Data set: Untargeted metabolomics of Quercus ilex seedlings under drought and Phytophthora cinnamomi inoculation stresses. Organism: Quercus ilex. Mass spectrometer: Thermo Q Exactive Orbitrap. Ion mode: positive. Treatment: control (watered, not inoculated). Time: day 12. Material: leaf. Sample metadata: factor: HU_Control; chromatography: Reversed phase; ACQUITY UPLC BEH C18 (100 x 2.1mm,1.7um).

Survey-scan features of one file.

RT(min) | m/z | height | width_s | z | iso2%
5.12 | 458.222 | 3.1e6 | 3 | 1 | -
5.12 | 475.193 | 1.6e6 | 3 | 1 | -
5.13 | 401.159 | 5.8e6 | 2 | 1 | 33
5.13 | 419.169 | 2.5e6 | 2 | 1 | -
5.13 | 387.141 | 1.7e6 | 4 | 1 | -
5.13 | 103.075 | 1.5e6 | 68 | - | -
5.13 | 557.183 | 1.4e6 | 3 | 1 | -
5.13 | 765.256 | 3.7e6 | 2 | 1 | 11
5.13 | 575.209 | 1.7e6 | 3 | 1 | -
5.13 | 265.107 | 1.4e6 | 3 | 1 | -
5.14 | 249.112 | 7.3e6 | 3 | 1 | -
5.14 | 197.081 | 4.9e6 | 3 | 1 | -
5.14 | 404.154 | 4.2e6 | 3 | 1 | -
5.14 | 404.227 | 4.1e6 | 3 | 1 | -
5.14 | 179.070 | 3.9e6 | 3 | 1 | -
5.14 | 369.117 | 3.9e6 | 3 | 1 | -
5.14 | 105.033 | 3.7e6 | 3 | 1 | -
5.15 | 109.065 | 4.1e6 | 3 | 1 | -
5.16 | 151.111 | 1.1e7 | 3 | 1 | -
5.16 | 109.101 | 1.0e7 | 3 | 1 | -
5.16 | 383.130 | 8.3e6 | 3 | 1 | 6
5.16 | 163.075 | 6.0e6 | 4 | 1 | -
5.16 | 365.134 | 5.5e6 | 3 | 1 | 16
5.16 | 378.175 | 3.5e6 | 3 | 1 | -
5.16 | 131.049 | 1.6e6 | 5 | - | -
5.16 | 376.232 | 1.4e6 | 3 | 1 | -
5.17 | 353.156 | 1.2e7 | 3 | 1 | 2
5.17 | 169.122 | 6.7e6 | 4 | 1 | -
5.17 | 128.107 | 1.9e6 | 4 | - | -
5.18 | 273.075 | 7.5e6 | 3 | 1 | -
5.18 | 227.125 | 6.2e6 | 4 | 1 | -
5.18 | 529.188 | 2.9e6 | 3 | 1 | -
5.18 | 457.110 | 1.9e6 | 3 | 1 | -
5.18 | 187.132 | 1.9e6 | 4 | - | -
5.19 | 315.070 | 8.0e6 | 3 | 1 | -
5.19 | 307.128 | 2.5e6 | 3 | 1 | -
5.19 | 531.146 | 5.3e6 | 3 | 1 | 5
5.19 | 153.018 | 2.7e6 | 3 | 1 | -
5.19 | 526.191 | 2.3e6 | 3 | 1 | -
5.20 | 219.099 | 9.8e6 | 2 | 1 | -
5.20 | 242.175 | 5.6e6 | 3 | 1 | -
5.20 | 417.172 | 3.3e6 | 3 | - | -
5.20 | 447.146 | 1.4e6 | 3 | 1 | -
5.21 | 445.110 | 1.6e6 | 3 | 1 | -
5.21 | 209.153 | 4.3e6 | 3 | 1 | -
5.21 | 433.167 | 4.2e6 | 3 | 1 | -
5.21 | 411.198 | 4.0e6 | 3 | 1 | -
5.21 | 423.125 | 3.4e6 | 3 | 1 | -
5.21 | 389.216 | 2.7e6 | 3 | 1 | -
5.21 | 191.143 | 1.4e6 | 4 | 1 | -
5.22 | 575.209 | 8.9e6 | 3 | 1 | 7
5.22 | 623.230 | 2.6e6 | 4 | 1 | 12
5.22 | 418.169 | 1.3e6 | 2 | - | -
5.22 | 570.253 | 5.2e6 | 2 | 1 | 6
5.22 | 463.178 | 4.2e6 | 5 | 1 | -
5.22 | 541.188 | 2.9e6 | 3 | 1 | -
5.22 | 224.125 | 1.4e6 | 3 | - | -
5.23 | 202.143 | 2.9e6 | 3 | 1 | -
5.23 | 185.117 | 6.1e6 | 3 | 1 | -
5.23 | 639.094 | 5.0e6 | 3 | 1 | -
5.23 | 483.146 | 4.6e6 | 3 | 1 | -
5.23 | 487.214 | 4.1e6 | 3 | 1 | -
5.23 | 211.096 | 2.5e6 | 7 | 1 | -
5.23 | 445.265 | 1.9e6 | 3 | 1 | -
5.23 | 248.185 | 1.3e6 | 2 | - | -
5.24 | 371.167 | 5.0e6 | 3 | 1 | -
5.24 | 445.203 | 1.5e6 | 3 | - | -
5.25 | 348.201 | 1.5e6 | 3 | - | -
5.25 | 267.122 | 1.2e7 | 4 | 1 | -
5.25 | 501.193 | 6.5e6 | 6 | 1 | -
5.25 | 477.193 | 3.5e6 | 3 | 1 | -
5.25 | 251.127 | 3.1e6 | 4 | 1 | -
5.25 | 612.300 | 1.6e6 | 2 | 1 | -
5.25 | 496.238 | 1.5e6 | 6 | 1 | -
5.25 | 197.081 | 1.3e6 | 3 | - | -
5.25 | 563.209 | 1.3e6 | 3 | 1 | -
5.26 | 584.269 | 1.1e7 | 3 | 1 | 8
5.26 | 505.203 | 3.6e6 | 2 | 1 | -
5.26 | 317.138 | 3.0e6 | 3 | 1 | -
5.26 | 182.190 | 2.7e6 | 3 | 1 | -
5.26 | 567.242 | 1.4e6 | 2 | 1 | -
5.27 | 347.148 | 2.9e6 | 3 | 1 | -
5.27 | 179.070 | 2.7e6 | 3 | 1 | -
5.27 | 431.167 | 1.8e6 | 2 | 1 | -
5.27 | 209.114 | 1.7e6 | 4 | - | -
5.28 | 223.094 | 8.8e6 | 3 | 1 | -
5.28 | 201.112 | 2.8e6 | 3 | 1 | -
5.28 | 275.091 | 2.7e6 | 3 | 1 | -
5.28 | 215.127 | 1.9e6 | 3 | - | -
5.29 | 487.178 | 4.2e6 | 3 | 1 | -
5.29 | 251.037 | 2.3e6 | 3 | 1 | -
5.29 | 306.228 | 1.3e6 | 3 | 2 | -
5.29 | 475.120 | 1.4e6 | 3 | 1 | -
5.30 | 179.106 | 1.0e7 | 3 | 1 | -
5.30 | 214.143 | 3.3e6 | 2 | 1 | -
5.30 | 393.226 | 1.9e6 | 2 | 1 | -
5.30 | 611.448 | 1.6e6 | 3 | 1 | -
5.30 | 313.096 | 1.5e6 | 3 | - | -
5.30 | 451.086 | 3.1e6 | 3 | 1 | -
5.30 | 383.130 | 3.1e6 | 3 | 1 | -
5.30 | 371.146 | 2.3e6 | 3 | 1 | -
5.30 | 235.073 | 1.7e6 | 3 | - | -
5.30 | 325.128 | 1.6e6 | 3 | 1 | -
5.30 | 378.175 | 1.3e6 | 3 | - | -
5.31 | 473.177 | 4.4e6 | 3 | 1 | -
5.31 | 451.195 | 2.5e6 | 3 | 1 | -
5.31 | 545.198 | 1.3e6 | 3 | 1 | -
5.32 | 503.209 | 1.1e7 | 3 | 1 | 13
5.32 | 465.172 | 4.3e6 | 2 | 1 | -
5.32 | 331.153 | 4.2e6 | 3 | 1 | -
5.32 | 211.130 | 2.5e6 | 5 | 1 | 41
5.32 | 481.227 | 1.6e6 | 3 | - | -
5.32 | 406.149 | 1.5e6 | 3 | 1 | -
5.33 | 177.091 | 9.3e6 | 3 | 1 | -
5.33 | 348.772 | 3.8e6 | 3 | 2 | -
5.33 | 209.080 | 3.4e6 | 4 | 1 | -
5.33 | 457.037 | 3.2e6 | 4 | 1 | -
5.33 | 359.763 | 2.2e6 | 2 | 2 | -
5.33 | 279.054 | 1.7e6 | 3 | - | -
5.33 | 212.128 | 9.1e6 | 2 | 1 | -
5.33 | 142.122 | 5.1e6 | 3 | 1 | -
5.33 | 195.101 | 3.4e6 | 3 | - | -
5.33 | 129.054 | 3.1e6 | 26 | - | -
5.34 | 515.209 | 9.2e6 | 3 | 1 | 5
5.34 | 303.013 | 9.1e6 | 3 | 1 | -
5.34 | 493.227 | 2.7e6 | 3 | 1 | -
5.34 | 510.253 | 1.9e6 | 3 | 1 | -
5.35 | 153.127 | 3.8e6 | 3 | 1 | -
5.35 | 347.169 | 2.3e6 | 3 | 1 | -
5.35 | 311.148 | 1.1e7 | 3 | 1 | -
5.35 | 139.111 | 9.8e6 | 3 | 1 | -
5.35 | 329.159 | 8.6e6 | 3 | 1 | -
5.35 | 392.227 | 6.5e6 | 3 | 1 | -
5.35 | 249.112 | 5.6e6 | 3 | 1 | -
5.35 | 715.313 | 4.1e6 | 2 | 1 | 9
5.35 | 125.059 | 3.5e6 | 3 | 1 | -
5.35 | 400.081 | 3.4e6 | 3 | 1 | -
5.35 | 267.156 | 2.2e6 | 3 | 1 | -
5.35 | 385.125 | 2.2e6 | 3 | 1 | -
5.35 | 401.156 | 2.1e6 | 3 | 1 | -
5.35 | 366.143 | 2.0e6 | 2 | 2 | -
5.35 | 445.146 | 1.5e6 | 3 | 1 | -
5.35 | 193.062 | 1.4e6 | 3 | - | -
5.35 | 355.172 | 1.4e6 | 4 | 1 | -
5.36 | 209.153 | 1.0e7 | 4 | 1 | -
5.36 | 387.200 | 4.4e6 | 3 | 1 | -
5.36 | 498.400 | 3.8e6 | 2 | 1 | -
5.36 | 431.122 | 3.7e6 | 3 | 1 | -
5.36 | 409.182 | 2.7e6 | 3 | 1 | -
5.36 | 470.369 | 2.1e6 | 3 | 1 | -
5.36 | 183.101 | 1.5e6 | 3 | - | -
5.37 | 527.136 | 4.5e6 | 3 | 1 | -
5.37 | 145.086 | 2.3e6 | 3 | - | -
5.37 | 522.181 | 2.2e6 | 3 | 1 | -
5.37 | 335.133 | 2.1e6 | 3 | 1 | -
5.37 | 349.149 | 1.3e6 | 3 | - | -
5.37 | 185.117 | 1.0e7 | 4 | 1 | -
5.37 | 662.222 | 5.6e6 | 3 | 1 | 10
5.37 | 283.153 | 1.6e6 | 4 | - | -
5.38 | 248.185 | 1.6e6 | 3 | - | -
5.38 | 498.253 | 6.2e6 | 3 | 1 | 5
5.38 | 260.091 | 1.8e6 | 3 | 2 | -
5.39 | 163.075 | 4.4e6 | 4 | - | -
5.39 | 465.172 | 2.4e6 | 3 | 1 | -
5.39 | 378.175 | 2.4e6 | 3 | - | -
5.39 | 371.146 | 1.7e6 | 3 | 1 | -
5.39 | 227.164 | 1.6e6 | 3 | - | -
5.39 | 383.130 | 4.6e6 | 3 | 1 | -
5.39 | 501.193 | 2.5e6 | 4 | 1 | -
5.39 | 206.115 | 1.5e6 | 2 | - | -
5.39 | 331.136 | 1.3e6 | 3 | - | -
5.40 | 463.178 | 4.9e6 | 3 | 1 | -
5.40 | 417.172 | 2.2e6 | 3 | 1 | -
5.40 | 412.217 | 1.4e6 | 2 | - | -
5.41 | 244.122 | 4.6e6 | 2 | 2 | -
5.41 | 292.722 | 3.7e6 | 3 | 2 | -
5.41 | 179.143 | 3.4e6 | 3 | 1 | -
5.41 | 121.064 | 2.1e6 | 3 | - | -
5.41 | 91.054 | 1.4e6 | 3 | - | -
5.41 | 395.130 | 1.3e6 | 3 | - | -
5.42 | 105.070 | 1.2e7 | 3 | 1 | -
5.42 | 471.271 | 1.1e7 | 3 | 1 | 6
5.42 | 101.059 | 1.0e7 | 3 | 1 | 5
5.42 | 119.085 | 9.9e6 | 3 | 1 | -
5.42 | 135.080 | 9.2e6 | 3 | 1 | -
5.42 | 109.065 | 6.2e6 | 3 | 1 | -
5.42 | 109.101 | 5.8e6 | 5 | 1 | -
5.42 | 108.089 | 5.7e6 | 3 | - | -
5.42 | 584.437 | 5.2e6 | 3 | 1 | 8
5.42 | 151.075 | 5.0e6 | 3 | 1 | -
5.42 | 309.100 | 4.7e6 | 3 | 1 | -
5.42 | 177.127 | 4.4e6 | 3 | 1 | -
5.42 | 171.116 | 3.4e6 | 3 | 1 | -
5.42 | 133.101 | 3.1e6 | 4 | 1 | -
5.42 | 133.064 | 2.5e6 | 3 | - | -
5.42 | 163.111 | 2.5e6 | 3 | - | -
5.42 | 338.080 | 2.2e6 | 3 | 1 | -
5.42 | 589.224 | 2.1e6 | 3 | 1 | -
5.42 | 93.070 | 2.0e6 | 3 | - | -
5.42 | 433.206 | 1.8e6 | 5 | 1 | -
5.42 | 263.104 | 1.6e6 | 3 | - | -
5.42 | 159.116 | 1.5e6 | 3 | - | -
5.42 | 443.188 | 1.4e6 | 3 | - | -
5.42 | 356.192 | 1.4e6 | 2 | 2 | -
5.42 | 293.123 | 1.3e6 | 3 | - | -
5.42 | 219.101 | 1.0e7 | 3 | 1 | -
5.42 | 270.206 | 8.7e6 | 3 | 1 | -
5.42 | 265.143 | 2.0e6 | 3 | 1 | -
5.42 | 165.127 | 1.8e6 | 3 | - | -
5.43 | 451.216 | 1.8e6 | 3 | 1 | -
5.43 | 468.243 | 1.4e6 | 3 | - | -
5.43 | 175.148 | 2.1e6 | 3 | 1 | -
5.43 | 309.130 | 1.9e6 | 2 | - | -
5.44 | 193.158 | 2.3e6 | 5 | 1 | -
5.44 | 251.161 | 1.5e6 | 3 | - | -
5.44 | 401.156 | 8.2e6 | 2 | 1 | -
5.44 | 331.153 | 1.8e6 | 3 | 1 | -
5.45 | 249.146 | 2.1e6 | 3 | 1 | -
5.45 | 183.138 | 1.9e6 | 6 | 1 | -
5.45 | 545.162 | 1.8e6 | 3 | 1 | -
5.45 | 467.151 | 1.6e6 | 4 | 1 | -
5.46 | 249.112 | 6.7e6 | 5 | 1 | -
5.46 | 134.996 | 4.9e6 | 25 | - | -
5.46 | 193.086 | 3.8e6 | 3 | 1 | -
5.46 | 187.132 | 3.0e6 | 3 | 1 | -
5.46 | 348.201 | 2.6e6 | 3 | 1 | -
5.46 | 147.044 | 2.2e6 | 9 | 1 | -
5.46 | 447.162 | 2.1e6 | 3 | 1 | -
5.46 | 559.214 | 2.0e6 | 5 | 1 | -
5.46 | 554.259 | 1.4e6 | 5 | 1 | -
5.46 | 209.114 | 5.3e6 | 3 | 1 | -
5.47 | 303.013 | 8.8e6 | 3 | 1 | -
5.47 | 151.111 | 5.0e6 | 4 | 1 | -
5.47 | 547.178 | 2.6e6 | 3 | 1 | -
5.47 | 363.143 | 2.5e6 | 3 | 1 | -
5.47 | 471.052 | 2.2e6 | 3 | 1 | -
5.47 | 466.097 | 2.0e6 | 2 | - | -
5.47 | 279.120 | 1.3e6 | 3 | - | -
5.47 | 207.101 | 3.8e6 | 3 | 1 | -
5.47 | 413.214 | 1.5e6 | 3 | 1 | -
5.47 | 211.169 | 1.4e6 | 3 | - | -
5.49 | 383.130 | 2.8e6 | 3 | 1 | -
5.50 | 211.096 | 3.0e6 | 3 | 1 | -
5.50 | 319.081 | 1.3e6 | 3 | 1 | -
5.51 | 465.102 | 1.2e7 | 3 | 1 | 4
5.51 | 443.190 | 8.4e6 | 3 | 1 | -
5.51 | 263.127 | 8.2e6 | 3 | 1 | -
5.51 | 487.084 | 6.2e6 | 3 | 1 | 5
5.51 | 465.172 | 5.9e6 | 3 | 1 | 4
5.51 | 303.049 | 3.1e6 | 3 | 1 | -
5.51 | 233.117 | 2.8e6 | 3 | 1 | -
5.51 | 361.164 | 1.6e6 | 3 | 1 | -
5.51 | 411.162 | 1.3e6 | 3 | 1 | -
5.51 | 389.177 | 6.4e6 | 3 | 1 | -
5.51 | 205.143 | 2.7e6 | 3 | 1 | -
5.51 | 524.248 | 1.8e6 | 2 | 1 | -
5.51 | 341.138 | 1.8e6 | 3 | 1 | -
5.51 | 397.164 | 1.3e6 | 5 | 1 | -
5.51 | 366.212 | 1.3e6 | 3 | - | -
5.52 | 529.203 | 3.6e6 | 2 | 1 | -
5.52 | 402.183 | 1.5e6 | 3 | 2 | -
5.52 | 371.167 | 1.2e7 | 3 | 1 | -
5.52 | 207.065 | 1.4e6 | 4 | - | -
5.53 | 289.070 | 1.6e6 | 3 | 1 | -
5.53 | 545.162 | 1.4e6 | 3 | 1 | -
5.53 | 417.151 | 1.3e6 | 3 | 1 | -
5.53 | 571.199 | 1.5e6 | 3 | 1 | -
5.54 | 477.193 | 6.3e6 | 3 | 1 | -
5.54 | 449.071 | 2.1e6 | 3 | 1 | -
5.54 | 211.130 | 1.6e6 | 3 | - | -
5.55 | 597.230 | 5.7e6 | 3 | 1 | 7
5.55 | 601.118 | 1.8e6 | 3 | 1 | -
5.55 | 339.188 | 1.4e6 | 3 | 1 | -
5.55 | 109.101 | 7.3e6 | 3 | 1 | -
5.55 | 348.201 | 4.4e6 | 3 | 1 | -
5.55 | 137.096 | 3.4e6 | 4 | 1 | -
5.55 | 175.148 | 3.4e6 | 3 | 1 | -
5.55 | 129.054 | 3.0e6 | 16 | - | -
5.55 | 155.106 | 2.0e6 | 3 | - | -
5.55 | 211.169 | 1.6e6 | 3 | 1 | -
5.55 | 137.132 | 1.4e6 | 4 | - | -
5.56 | 209.153 | 1.0e7 | 3 | 1 | -
5.56 | 249.146 | 4.9e6 | 3 | 1 | -
5.56 | 191.143 | 4.4e6 | 3 | 1 | -
5.56 | 461.162 | 3.2e6 | 3 | 1 | -
5.57 | 487.084 | 9.3e6 | 3 | 1 | 4
5.57 | 501.193 | 8.4e6 | 3 | 1 | -
5.57 | 200.143 | 6.7e6 | 2 | 1 | -
5.57 | 303.049 | 6.4e6 | 3 | 1 | -
5.57 | 533.220 | 4.4e6 | 3 | 1 | -
5.57 | 355.172 | 3.1e6 | 4 | 1 | -
5.57 | 517.225 | 2.6e6 | 4 | 1 | -
5.57 | 447.183 | 1.7e6 | 3 | 1 | -
5.57 | 471.183 | 1.6e6 | 3 | - | -
5.58 | 607.256 | 1.1e7 | 3 | 1 | 7
5.58 | 585.274 | 3.5e6 | 3 | 1 | -
5.58 | 479.212 | 1.8e6 | 3 | 1 | -
5.58 | 270.206 | 2.3e6 | 3 | 1 | -
5.58 | 301.034 | 1.4e6 | 3 | - | -
5.58 | 167.143 | 1.3e6 | 3 | - | -
5.59 | 107.085 | 1.1e7 | 3 | 1 | -
5.59 | 303.013 | 8.0e6 | 4 | 1 | -
5.59 | 255.090 | 4.1e6 | 3 | 1 | -
5.59 | 153.127 | 3.6e6 | 4 | 1 | -
5.59 | 139.111 | 3.6e6 | 3 | 1 | -
5.59 | 93.070 | 3.1e6 | 3 | - | -
5.59 | 188.164 | 1.7e6 | 3 | - | -
5.59 | 437.141 | 3.6e6 | 3 | 1 | -
5.60 | 453.178 | 1.6e6 | 3 | 1 | -
5.61 | 171.138 | 1.8e6 | 3 | - | -
5.61 | 601.209 | 1.7e6 | 3 | 1 | -
5.61 | 339.767 | 1.4e6 | 3 | 2 | -
5.61 | 219.101 | 1.1e7 | 3 | 1 | -
5.61 | 167.070 | 2.7e6 | 3 | 1 | -
5.61 | 209.117 | 2.1e6 | 2 | 1 | -
5.61 | 227.127 | 2.0e6 | 3 | 1 | -
5.62 | 249.109 | 3.9e6 | 3 | 1 | -
5.62 | 435.128 | 2.0e6 | 3 | 1 | -
5.62 | 273.075 | 1.8e6 | 3 | 1 | -
5.62 | 239.125 | 1.5e6 | 3 | - | -
5.62 | 133.101 | 3.0e6 | 7 | 1 | -
5.62 | 411.198 | 1.5e6 | 5 | 1 | -
5.63 | 209.153 | 1.0e7 | 3 | 1 | -
5.63 | 437.122 | 5.4e6 | 4 | 1 | -
5.63 | 165.091 | 3.3e6 | 3 | 1 | -
5.63 | 380.191 | 2.1e6 | 3 | 1 | -
5.63 | 153.091 | 1.9e6 | 3 | - | -
5.63 | 459.104 | 1.6e6 | 3 | 1 | -
5.63 | 385.146 | 5.4e6 | 3 | 1 | -
5.63 | 249.146 | 3.7e6 | 4 | 1 | -
5.63 | 191.143 | 3.3e6 | 4 | 1 | -
5.63 | 239.091 | 1.6e6 | 3 | - | -
5.63 | 475.214 | 1.5e6 | 4 | 1 | -
5.63 | 155.106 | 1.3e6 | 3 | - | -
5.64 | 495.112 | 9.9e6 | 3 | 1 | 5
5.64 | 517.094 | 4.6e6 | 3 | 1 | -
5.64 | 515.188 | 3.2e6 | 4 | 1 | -
5.64 | 333.060 | 3.0e6 | 3 | 1 | -
5.64 | 619.256 | 2.2e6 | 3 | 1 | -
5.64 | 625.224 | 1.6e6 | 4 | 1 | -
5.64 | 279.083 | 1.3e6 | 3 | - | -
5.64 | 331.153 | 8.3e6 | 3 | 1 | -
5.64 | 151.111 | 7.3e6 | 3 | 1 | -
5.64 | 109.101 | 6.2e6 | 3 | 1 | -
5.64 | 191.104 | 4.0e6 | 3 | 1 | -
5.64 | 405.314 | 3.2e6 | 3 | 2 | -
5.64 | 416.305 | 2.9e6 | 2 | 2 | -
5.64 | 109.065 | 2.8e6 | 3 | - | -
5.64 | 572.290 | 2.1e6 | 3 | 1 | -
5.64 | 547.235 | 1.8e6 | 3 | 1 | -
5.64 | 362.770 | 1.8e6 | 3 | 2 | -
5.64 | 510.233 | 1.4e6 | 3 | - | -
5.65 | 555.264 | 5.2e6 | 3 | 1 | 6
5.65 | 297.109 | 1.5e6 | 3 | - | -
5.66 | 421.146 | 1.9e6 | 2 | 1 | -
5.66 | 387.200 | 1.3e6 | 3 | - | -
5.67 | 467.151 | 1.9e6 | 3 | 1 | -
5.67 | 471.183 | 1.3e6 | 3 | - | -
5.68 | 603.204 | 7.3e6 | 3 | 1 | 7
5.68 | 209.080 | 5.9e6 | 8 | 1 | -
5.68 | 419.169 | 6.1e6 | 3 | 1 | -
5.68 | 598.248 | 3.6e6 | 3 | 1 | -
5.68 | 265.107 | 3.2e6 | 3 | 1 | -
5.68 | 114.091 | 2.4e6 | 3 | - | -
5.68 | 428.212 | 2.0e6 | 3 | - | -
5.68 | 288.228 | 1.8e6 | 3 | 1 | -
5.68 | 145.086 | 1.5e6 | 4 | - | -
5.68 | 105.070 | 1.4e6 | 4 | - | -
5.69 | 123.117 | 8.3e6 | 4 | 1 | -
5.69 | 181.122 | 7.5e6 | 3 | 1 | -
5.69 | 429.172 | 7.4e6 | 3 | 1 | -
5.69 | 571.199 | 6.9e6 | 3 | 1 | 8
5.69 | 149.096 | 4.1e6 | 4 | 1 | -
5.69 | 139.111 | 3.6e6 | 3 | 1 | -
5.69 | 185.117 | 2.8e6 | 3 | 1 | -
5.69 | 609.230 | 2.3e6 | 3 | 1 | -
5.69 | 392.227 | 2.1e6 | 3 | 1 | -
5.69 | 335.133 | 1.7e6 | 3 | - | -
5.69 | 424.217 | 1.7e6 | 3 | 1 | -
5.69 | 347.169 | 1.7e6 | 3 | - | -
5.69 | 400.081 | 1.5e6 | 3 | 1 | -
5.69 | 125.059 | 1.5e6 | 4 | - | -
5.69 | 333.133 | 1.5e6 | 3 | - | -
5.69 | 389.180 | 1.5e6 | 3 | 1 | -
5.69 | 205.086 | 1.5e6 | 3 | - | -
5.69 | 303.122 | 1.4e6 | 3 | - | -
5.69 | 311.148 | 7.8e6 | 5 | 1 | -
5.69 | 329.159 | 5.2e6 | 8 | 1 | -
5.69 | 457.204 | 4.8e6 | 5 | 1 | -
5.69 | 469.181 | 3.1e6 | 3 | 1 | -
5.69 | 491.162 | 2.5e6 | 3 | 1 | -
5.69 | 505.225 | 2.2e6 | 4 | 1 | -
5.69 | 431.122 | 1.5e6 | 3 | - | -
5.70 | 465.232 | 4.4e6 | 3 | 1 | -
5.70 | 482.259 | 4.1e6 | 3 | 1 | -
5.70 | 447.222 | 3.4e6 | 3 | 1 | -
5.70 | 209.114 | 2.4e6 | 3 | 1 | -
5.70 | 371.148 | 1.5e6 | 3 | 1 | -
5.71 | 252.093 | 1.9e6 | 3 | 2 | -
5.71 | 479.117 | 1.7e6 | 3 | 1 | -
